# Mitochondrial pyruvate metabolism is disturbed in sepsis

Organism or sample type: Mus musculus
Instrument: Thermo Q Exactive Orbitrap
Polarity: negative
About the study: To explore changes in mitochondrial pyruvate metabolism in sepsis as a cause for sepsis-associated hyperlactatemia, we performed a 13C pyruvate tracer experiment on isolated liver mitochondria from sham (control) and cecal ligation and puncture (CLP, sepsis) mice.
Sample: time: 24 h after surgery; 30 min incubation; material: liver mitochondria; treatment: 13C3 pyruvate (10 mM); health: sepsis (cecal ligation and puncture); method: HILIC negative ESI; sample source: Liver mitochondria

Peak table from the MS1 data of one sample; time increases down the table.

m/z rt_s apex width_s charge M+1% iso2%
236.065 71 9.6e5 7 - - -
545.015 71 7.2e5 21 - - -
238.993 71 7.0e5 29 - - -
258.181 71 6.9e5 12 1 13 -
463.011 72 1.1e6 21 - - -
212.075 76 1.5e7 6 - - -
99.009 76 1.0e6 4 - - -
189.067 79 1.2e6 6 - - -
212.075 79 1.5e7 3 - - -
232.975 83 1.3e6 20 - - -
318.973 83 5.8e5 22 - - -
235.973 84 5.5e6 21 - - -
212.075 85 1.5e7 11 - - -
141.014 85 1.0e6 8 - - -
316.977 86 1.6e6 22 - - -
155.002 86 7.3e5 25 - - -
145.062 88 7.7e6 2 - - -
350.042 89 1.4e6 3 - - -
295.051 89 9.2e5 4 - - -
432.047 89 8.2e5 3 - - -
320.032 89 6.5e5 3 - - -
377.054 89 5.7e5 4 - - -
238.030 89 5.6e5 3 - - -
514.051 89 5.5e5 3 - - -
186.038 89 8.0e6 3 1 5 -
131.046 89 6.1e6 3 1 4 -
213.049 89 3.3e6 3 1 6 17
398.118 89 2.7e6 4 1 12 -
156.028 89 2.1e6 3 - - -
268.040 89 1.8e6 3 - - -
480.122 89 1.1e6 4 - - -
74.025 89 1.0e6 4 - - -
99.009 89 9.8e5 9 - - -
114.020 89 7.5e5 5 - - -
113.036 89 6.8e5 4 - - -
473.074 89 6.4e5 5 - - -
378.053 89 6.0e5 4 - - -
214.048 90 1.2e7 3 1 4 -
316.115 90 1.1e7 3 1 10 1
104.035 90 1.1e7 3 1 3 -
272.085 90 3.8e6 3 1 8 -
242.079 90 3.0e6 3 1 7 -
309.067 90 2.9e6 4 1 10 -
296.050 90 1.7e6 4 1 7 -
231.059 90 1.6e6 3 - - -
391.069 90 1.4e6 5 1 10 -
94.030 90 1.2e6 47 - - -
218.074 90 1.1e6 3 - - -
299.096 90 9.3e5 3 - - -
258.070 90 9.1e5 3 - - -
236.077 90 7.1e5 3 - - -
354.087 90 7.0e5 3 - - -
242.075 90 6.6e5 2 - - -
361.136 90 6.2e5 3 - - -
161.057 90 5.5e5 5 - - -
227.064 90 1.1e7 4 1 8 1
91.050 90 9.8e6 3 - - -
173.053 90 6.4e6 3 - - -
88.040 90 3.1e6 3 - - -
127.051 90 2.9e6 3 - - -
313.112 90 2.8e6 2 1 11 -
170.043 90 2.5e6 4 - - -
128.035 90 2.0e6 5 - - -
259.101 90 1.7e6 3 - - -
292.057 90 1.7e6 3 - - -
202.083 90 1.7e6 3 - - -
175.072 90 1.4e6 5 - - -
402.163 90 1.2e6 3 - - -
255.056 90 1.1e6 4 - - -
212.124 90 9.8e5 3 - - -
337.058 90 8.7e5 5 - - -
251.031 90 7.9e5 3 - - -
256.091 90 6.7e5 3 - - -
395.115 90 6.6e5 3 - - -
309.129 90 6.1e5 4 - - -
382.098 90 6.0e5 3 - - -
206.010 91 2.5e6 3 - - -
286.101 91 1.8e6 3 - - -
325.124 91 1.4e6 3 - - -
332.168 91 9.8e5 3 - - -
232.090 91 9.7e5 3 - - -
245.075 91 7.5e5 3 - - -
288.012 91 6.9e5 3 - - -
278.157 91 6.8e5 3 - - -
284.098 91 6.7e5 3 - - -
291.141 91 6.2e5 3 - - -
271.113 91 6.1e5 3 - - -
205.090 91 5.4e5 2 - - -
118.051 91 1.2e7 3 1 4 -
200.054 91 6.1e6 3 1 6 -
186.100 91 2.9e6 3 1 6 -
216.098 91 2.3e6 3 - - -
298.113 91 1.8e6 2 - - -
246.120 91 1.7e6 3 - - -
305.157 91 1.6e6 2 - - -
282.056 91 1.3e6 2 - - -
191.067 91 9.7e5 3 - - -
259.090 91 8.5e5 2 - - -
364.058 91 7.5e5 2 - - -
259.104 91 6.7e5 3 - - -
265.047 91 5.9e5 2 - - -
179.056 92 6.0e6 4 1 6 -
159.077 92 3.0e6 3 - - -
113.024 92 2.9e6 49 - - -
239.077 92 2.1e6 6 1 9 -
232.093 92 1.1e6 3 - - -
181.072 92 6.9e5 3 - - -
241.080 92 6.5e5 2 - - -
296.121 92 6.5e5 3 - - -
176.093 92 5.6e5 4 - - -
161.046 93 8.6e6 12 - - -
565.137 93 5.2e6 2 1 22 -
274.140 93 2.0e6 3 - - -
645.186 93 1.8e6 3 1 20 -
542.170 93 1.5e6 2 - - -
189.088 93 1.4e6 3 - - -
647.139 93 1.2e6 2 - - -
569.181 93 1.2e6 3 - - -
505.115 93 1.2e6 3 - - -
515.170 93 7.7e5 3 - - -
587.118 93 5.9e5 2 - - -
303.068 93 5.6e5 2 - - -
528.154 93 5.4e5 2 - - -
423.111 93 5.7e6 2 1 15 -
469.117 93 2.2e6 3 1 18 -
847.229 93 1.9e6 2 - - -
75.916 93 1.4e6 2 - - -
927.277 93 7.8e5 2 - - -
499.106 93 7.1e5 3 - - -
192.088 93 5.4e5 29 - - -
212.075 94 1.4e7 3 - - -
460.166 94 1.3e7 11 1 16 -
563.183 94 1.2e7 3 1 26 6
503.161 94 3.7e6 3 1 21 -
433.166 94 3.4e6 11 - - -
825.247 94 3.3e6 2 1 34 -
430.155 94 1.7e6 11 - - -
725.235 94 1.3e6 3 1 27 -
531.204 94 1.2e6 3 - - -
76.027 94 1.1e6 2 - - -
458.046 94 9.1e5 3 - - -
517.188 94 8.8e5 5 - - -
496.178 94 8.8e5 4 - - -
487.214 94 7.9e5 3 - - -
705.206 94 6.1e5 2 - - -
802.281 94 5.9e5 3 - - -
457.049 94 5.4e5 3 - - -
845.275 94 8.1e6 3 1 37 12
665.214 94 2.1e6 4 1 29 -
472.178 94 1.4e6 2 - - -
433.119 94 1.0e6 7 - - -
1007.325 94 9.3e5 3 1 30 -
905.295 94 5.3e5 3 - - -
402.118 95 6.8e5 2 - - -
443.139 95 6.2e5 10 - - -
401.103 95 5.3e5 2 - - -
71.013 95 1.3e6 2 - - -
456.171 96 1.3e6 3 - - -
402.143 96 1.3e6 4 - - -
113.023 96 9.3e5 2 - - -
339.091 96 6.8e5 5 - - -
413.128 96 5.2e5 3 - - -
89.024 97 6.1e6 2 - - -
82.585 97 4.6e6 5 - - -
417.123 97 3.7e6 8 1 22 -
76.139 97 3.2e6 3 - - -
119.034 97 2.7e6 5 - - -
684.198 97 2.6e6 5 1 28 -
113.930 97 1.3e6 5 - - -
170.809 97 1.2e6 7 - - -
82.697 97 1.1e6 5 - - -
445.155 97 8.8e5 10 - - -
415.108 97 7.2e5 6 - - -
76.250 97 7.1e5 4 - - -
429.161 97 6.9e5 7 - - -
114.041 97 5.4e5 3 - - -
683.691 97 5.2e5 7 - - -
729.229 97 3.6e6 6 1 28 9
388.108 97 2.8e6 9 1 11 -
71.013 97 1.8e6 5 - - -
681.209 97 1.7e6 5 1 25 -
431.139 97 1.1e6 7 - - -
429.124 97 1.1e6 9 - - -
100.284 98 1.3e6 9 - - -
384.113 98 9.7e5 8 - - -
416.139 98 8.6e5 10 - - -
85.279 98 7.9e5 12 - - -
399.113 98 7.7e5 7 - - -
128.587 98 5.8e5 6 - - -
434.169 98 5.8e5 9 - - -
464.140 98 5.4e5 6 - - -
92.326 98 5.3e5 9 - - -
76.028 98 1.6e7 6 - - -
101.024 98 2.0e6 3 - - -
473.162 98 1.7e6 15 - - -
341.086 98 8.2e5 5 - - -
341.129 98 6.9e5 4 - - -
487.177 99 9.2e6 16 - - -
89.024 99 4.2e6 3 - - -
76.139 99 2.1e6 3 - - -
